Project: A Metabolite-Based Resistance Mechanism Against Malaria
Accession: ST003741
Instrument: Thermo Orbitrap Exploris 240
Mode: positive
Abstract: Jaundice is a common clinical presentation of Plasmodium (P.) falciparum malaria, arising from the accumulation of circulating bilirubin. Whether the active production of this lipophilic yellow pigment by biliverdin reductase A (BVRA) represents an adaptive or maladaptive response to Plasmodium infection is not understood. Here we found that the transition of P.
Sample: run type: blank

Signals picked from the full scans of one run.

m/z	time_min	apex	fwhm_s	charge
842.8871	15.93	3.1e4	22	-
145.1332	15.93	2.2e4	46	-
296.2425	15.93	2.1e4	108	-
844.4392	15.94	4.5e4	26	-
845.8851	15.94	3.0e4	7	2
173.1361	15.94	1.7e4	22	-
233.0780	15.94	1.7e4	37	-
76.0754	15.94	1.7e4	37	-
494.8105	15.94	1.5e4	7	-
757.4505	15.96	4.0e4	25	-
844.5517	15.96	3.5e4	11	-
759.2504	15.96	3.2e4	7	2
893.1755	15.96	3.1e4	9	-
894.1121	15.96	2.6e4	12	-
893.9943	15.97	3.7e4	12	-
368.2635	15.97	1.7e4	5	-
797.1580	15.99	8.5e4	10	-
890.5870	15.99	6.2e4	10	-
843.9998	15.99	2.7e4	15	-
798.5783	15.99	2.1e4	5	-
183.0777	15.99	1.9e4	160	-
254.1593	15.99	1.5e4	6	-
846.9384	16.00	2.7e4	15	-
124.0390	16.00	2.1e4	162	-
842.1091	16.00	2.1e4	8	-
306.8911	16.00	1.5e4	8	-
843.5549	16.02	6.9e4	12	-
843.3881	16.02	4.3e4	16	1
721.2385	16.02	3.5e4	15	-
140.9854	16.02	3.0e4	134	-
303.8830	16.02	2.7e4	224	-
850.0496	16.02	2.5e4	6	-
798.6305	16.02	2.3e4	6	-
802.4183	16.02	2.3e4	6	-
798.7369	16.02	2.1e4	8	-
844.2743	16.04	4.2e4	5	-
798.3154	16.04	3.1e4	7	-
857.5678	16.04	2.5e4	15	-
158.1648	16.04	1.5e4	8	-
335.9086	16.04	1.3e4	7	-
843.6663	16.05	7.2e4	7	-
842.0552	16.05	3.9e4	8	-
857.2674	16.05	3.7e4	41	-
797.8944	16.05	2.5e4	13	-
163.1324	16.05	1.8e4	4	-
756.4498	16.05	1.4e4	8	-
893.2348	16.07	5.6e4	29	1
798.4738	16.07	2.7e4	13	-
723.2872	16.07	2.6e4	4	-
890.3497	16.07	2.3e4	18	-
779.6984	16.07	2.1e4	13	-
187.9839	16.07	2.0e4	32	-
799.3161	16.08	1.0e5	12	-
796.9472	16.08	7.8e4	12	-
799.0517	16.08	3.8e4	17	-
892.9970	16.08	3.3e4	18	-
757.1497	16.08	3.0e4	11	-
802.4706	16.08	2.3e4	8	-
896.3487	16.08	2.2e4	12	-
285.9080	16.08	2.0e4	101	-
298.1853	16.08	1.8e4	23	-
126.0546	16.08	1.6e4	16	-
846.6626	16.10	2.3e4	5	-
114.1274	16.10	1.3e4	5	-
890.7048	16.11	1.2e5	9	-
893.3509	16.11	4.4e4	8	-
844.6065	16.11	2.5e4	7	-
844.3291	16.11	2.4e4	7	-
306.8912	16.11	1.9e4	14	-
759.1992	16.13	2.8e4	15	-
800.2601	16.13	2.7e4	8	-
88.1118	16.13	1.6e4	8	-
139.0498	16.13	1.5e4	6	-
799.3689	16.15	8.7e4	11	-
757.0995	16.15	5.7e4	9	-
893.0567	16.15	5.7e4	13	-
894.3459	16.15	4.2e4	6	-
846.8845	16.15	4.0e4	12	-
857.3676	16.15	3.4e4	31	-
141.9830	16.15	3.3e4	233	-
844.2193	16.15	3.1e4	12	-
723.1911	16.15	2.5e4	19	-
138.0910	16.15	1.3e4	7	-
797.3168	16.16	7.0e4	7	-
189.0519	16.16	2.0e4	11	-
296.2424	16.16	1.5e4	9	-
841.2217	16.18	1.2e5	15	-
797.0525	16.18	1.0e5	13	-
796.8941	16.18	7.7e4	8	-
759.6009	16.18	5.8e4	20	-
758.8995	16.18	2.5e4	7	-
759.4499	16.19	7.4e4	6	-
759.3005	16.19	7.0e4	10	-
759.2499	16.19	5.6e4	12	-
799.5253	16.19	5.3e4	6	-
760.0475	16.19	3.7e4	8	-
842.3872	16.19	3.4e4	24	-
804.3616	16.19	2.6e4	9	-
842.4438	16.19	2.5e4	8	-
795.4190	16.19	2.4e4	8	-
